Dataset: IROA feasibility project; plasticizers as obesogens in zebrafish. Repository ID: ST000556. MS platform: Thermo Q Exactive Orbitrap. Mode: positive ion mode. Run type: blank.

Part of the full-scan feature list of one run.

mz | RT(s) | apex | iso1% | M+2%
233.151 | 729 | 2.2e4 | - | -
102.007 | 729 | 6.0e4 | - | -
253.179 | 729 | 2.0e4 | - | -
293.174 | 730 | 4.3e4 | - | -
204.588 | 731 | 3.0e4 | - | -
356.241 | 731 | 1.7e4 | - | -
216.096 | 731 | 1.0e5 | 26 | -
89.506 | 731 | 9.4e4 | - | -
255.121 | 731 | 1.9e4 | - | -
317.279 | 732 | 5.5e4 | - | -
339.262 | 732 | 2.2e4 | - | -
111.055 | 732 | 1.7e4 | - | -
195.582 | 732 | 1.7e4 | - | -
413.289 | 732 | 1.6e4 | - | -
153.127 | 732 | 4.9e4 | - | -
337.235 | 733 | 1.8e4 | - | -
172.141 | 733 | 1.6e4 | - | -
309.169 | 733 | 8.8e4 | 20 | -
83.517 | 733 | 3.6e4 | - | -
84.057 | 733 | 1.8e4 | - | -
100.533 | 734 | 1.6e4 | - | -
88.023 | 734 | 1.0e5 | - | -
135.080 | 734 | 9.3e4 | - | -
263.221 | 734 | 4.5e4 | - | -
108.536 | 734 | 4.4e4 | - | -
209.189 | 734 | 2.6e4 | - | -
312.229 | 734 | 2.5e4 | - | -
307.247 | 734 | 2.3e4 | - | -
413.332 | 734 | 2.1e4 | 19 | -
227.200 | 735 | 7.7e4 | 9 | -
280.247 | 735 | 3.8e4 | - | -
324.273 | 735 | 3.4e4 | - | -
318.281 | 735 | 1.7e4 | - | -
329.228 | 735 | 1.6e4 | - | -
285.203 | 735 | 4.9e4 | - | -
83.517 | 735 | 3.3e4 | - | -
112.037 | 735 | 2.3e4 | - | -
241.215 | 735 | 1.9e4 | - | -
99.504 | 735 | 1.6e4 | - | -
89.507 | 735 | 1.0e5 | - | -
89.008 | 736 | 1.6e4 | - | -
373.294 | 736 | 4.3e4 | 28 | -
241.178 | 737 | 4.7e4 | - | -
90.507 | 737 | 4.6e4 | - | -
413.289 | 737 | 2.5e4 | - | -
217.122 | 737 | 2.4e4 | - | -
219.194 | 737 | 2.2e4 | - | -
191.105 | 737 | 1.6e4 | - | -
83.517 | 737 | 4.0e4 | - | -
295.189 | 738 | 5.6e4 | 20 | -
253.215 | 738 | 1.7e4 | - | -
89.506 | 738 | 9.9e4 | - | -
83.517 | 738 | 3.3e4 | - | -
293.208 | 738 | 1.6e4 | - | -
288.289 | 739 | 3.6e4 | - | -
340.281 | 739 | 3.1e4 | - | -
84.057 | 739 | 1.5e4 | - | -
99.014 | 739 | 3.4e4 | - | -
523.385 | 739 | 5.9e4 | 32 | -
545.366 | 739 | 3.8e4 | 32 | -
92.522 | 739 | 1.1e5 | - | -
102.062 | 739 | 5.5e4 | - | -
84.044 | 740 | 3.8e4 | - | -
373.293 | 741 | 7.3e4 | 29 | -
345.225 | 741 | 3.6e4 | - | -
235.642 | 741 | 2.6e4 | - | -
327.217 | 741 | 1.6e4 | - | -
391.306 | 741 | 6.4e4 | 24 | -
90.507 | 741 | 5.1e4 | - | -
355.283 | 741 | 4.0e4 | - | -
90.549 | 741 | 2.7e4 | - | -
235.167 | 741 | 2.0e4 | - | -
221.151 | 741 | 1.9e4 | - | -
125.132 | 741 | 1.7e4 | - | -
408.332 | 741 | 1.7e4 | - | -
183.174 | 741 | 5.6e4 | - | -
89.507 | 742 | 9.0e4 | - | -
309.169 | 742 | 2.4e4 | - | -
255.195 | 742 | 3.2e4 | - | -
331.217 | 742 | 1.8e4 | - | -
169.093 | 742 | 3.0e4 | - | -
250.999 | 742 | 2.4e4 | - | -
83.037 | 742 | 2.4e4 | - | -
433.330 | 742 | 1.7e4 | - | -
111.117 | 742 | 1.2e5 | 9 | -
239.162 | 742 | 4.7e4 | - | -
153.091 | 742 | 3.3e4 | - | -
189.607 | 742 | 2.7e4 | - | -
352.982 | 742 | 2.4e4 | - | -
252.997 | 742 | 1.6e4 | - | -
331.002 | 743 | 7.6e4 | 12 | 13
350.987 | 743 | 6.6e4 | - | -
290.268 | 743 | 6.6e4 | 18 | -
348.988 | 743 | 6.3e4 | - | -
73.532 | 743 | 3.5e4 | - | -
374.061 | 743 | 1.9e4 | - | -
416.305 | 743 | 1.8e4 | - | -
372.065 | 743 | 1.6e4 | - | -
83.517 | 743 | 3.6e4 | - | -
265.178 | 743 | 2.2e4 | - | -
211.206 | 743 | 1.6e4 | - | -
89.507 | 744 | 9.2e4 | - | -
437.194 | 744 | 2.1e4 | - | -
288.289 | 745 | 1.7e4 | - | -
172.051 | 745 | 2.7e4 | - | -
89.506 | 746 | 7.9e4 | - | -
89.060 | 746 | 2.0e4 | - | -
88.023 | 746 | 9.7e4 | - | -
103.075 | 746 | 6.7e4 | - | -
90.507 | 746 | 4.9e4 | - | -
277.178 | 746 | 4.4e4 | 18 | -
382.316 | 746 | 4.3e4 | 22 | -
107.070 | 746 | 3.7e4 | - | -
188.106 | 746 | 1.8e4 | - | -
262.143 | 746 | 1.6e4 | - | -
73.532 | 746 | 3.9e4 | - | -
102.007 | 747 | 5.1e4 | - | -
191.143 | 748 | 8.0e4 | 13 | -
131.533 | 748 | 5.8e4 | - | -
227.164 | 748 | 2.9e4 | - | -
217.122 | 748 | 1.7e4 | - | -
129.091 | 748 | 1.6e4 | - | -
213.148 | 748 | 1.3e5 | 12 | -
195.137 | 748 | 5.7e4 | 16 | -
279.158 | 748 | 2.1e4 | - | -
82.022 | 749 | 7.1e4 | - | -
92.522 | 749 | 9.7e4 | - | -
252.122 | 750 | 2.0e4 | - | -
229.143 | 750 | 1.6e4 | - | -
90.550 | 750 | 2.1e4 | - | -
89.506 | 750 | 8.7e4 | - | -
91.504 | 750 | 2.6e4 | - | -
377.203 | 750 | 5.0e4 | 19 | -
273.206 | 750 | 3.4e4 | - | -
293.173 | 751 | 2.8e4 | - | -
288.253 | 751 | 3.7e4 | - | -
216.096 | 751 | 2.3e4 | - | -
97.076 | 751 | 5.9e4 | - | -
310.234 | 751 | 3.4e4 | - | -
193.158 | 751 | 2.1e4 | - | -
137.096 | 752 | 2.1e4 | - | -
82.022 | 752 | 7.4e4 | - | -
211.169 | 752 | 3.3e4 | 22 | -
102.008 | 753 | 3.8e4 | - | -
307.224 | 753 | 1.7e4 | - | -
278.208 | 753 | 3.2e4 | - | -
297.241 | 753 | 1.6e4 | - | -
82.022 | 754 | 7.1e4 | - | -
384.295 | 754 | 1.8e4 | - | -
243.194 | 754 | 2.6e4 | - | -
283.262 | 754 | 1.7e4 | - | -
309.169 | 754 | 1.7e4 | - | -
217.180 | 755 | 9.7e4 | 15 | -
82.022 | 755 | 7.5e4 | - | -
189.606 | 755 | 3.4e4 | - | -
186.185 | 755 | 1.6e4 | - | -
193.122 | 755 | 1.2e5 | 15 | -
169.093 | 755 | 5.9e4 | - | -
323.256 | 755 | 2.5e4 | - | -
84.058 | 756 | 1.6e4 | - | -
82.537 | 756 | 1.3e5 | - | -
337.235 | 756 | 1.8e4 | - | -
244.263 | 756 | 1.2e5 | 19 | -
181.122 | 757 | 9.7e4 | 11 | -
89.506 | 757 | 7.9e4 | - | -
99.014 | 757 | 3.2e4 | - | -
181.076 | 757 | 2.5e4 | - | -
87.080 | 757 | 1.9e4 | - | -
241.142 | 757 | 8.2e4 | 16 | -
310.257 | 757 | 4.9e4 | 22 | -
235.132 | 757 | 3.0e4 | - | -
256.226 | 757 | 2.7e4 | - | -
201.589 | 757 | 1.9e4 | - | -
170.570 | 758 | 2.1e4 | - | -
91.504 | 758 | 1.9e4 | - | -
548.155 | 758 | 2.2e4 | 81 | -
413.265 | 759 | 2.4e4 | - | -
462.351 | 759 | 1.6e4 | 57 | -
598.449 | 759 | 1.1e5 | - | -
89.506 | 759 | 7.4e4 | - | -
85.101 | 759 | 5.8e4 | - | -
293.152 | 759 | 5.1e4 | 14 | -
581.423 | 759 | 2.7e4 | - | -
186.185 | 759 | 2.1e4 | - | -
158.040 | 759 | 1.6e4 | - | -
73.532 | 760 | 3.7e4 | - | -
263.162 | 760 | 2.1e4 | - | -
71.086 | 760 | 1.9e4 | - | -
603.409 | 760 | 1.9e4 | - | -
253.106 | 760 | 2.4e4 | - | -
599.457 | 760 | 3.4e4 | 26 | -
225.111 | 761 | 2.0e4 | - | -
330.227 | 761 | 8.0e4 | 15 | -
217.104 | 761 | 6.9e4 | 25 | -
90.507 | 761 | 5.2e4 | - | -
239.127 | 761 | 4.8e4 | - | -
267.195 | 761 | 3.3e4 | - | -
288.289 | 761 | 8.6e4 | 17 | -
335.183 | 761 | 5.1e4 | 18 | -
288.254 | 761 | 1.9e4 | - | -
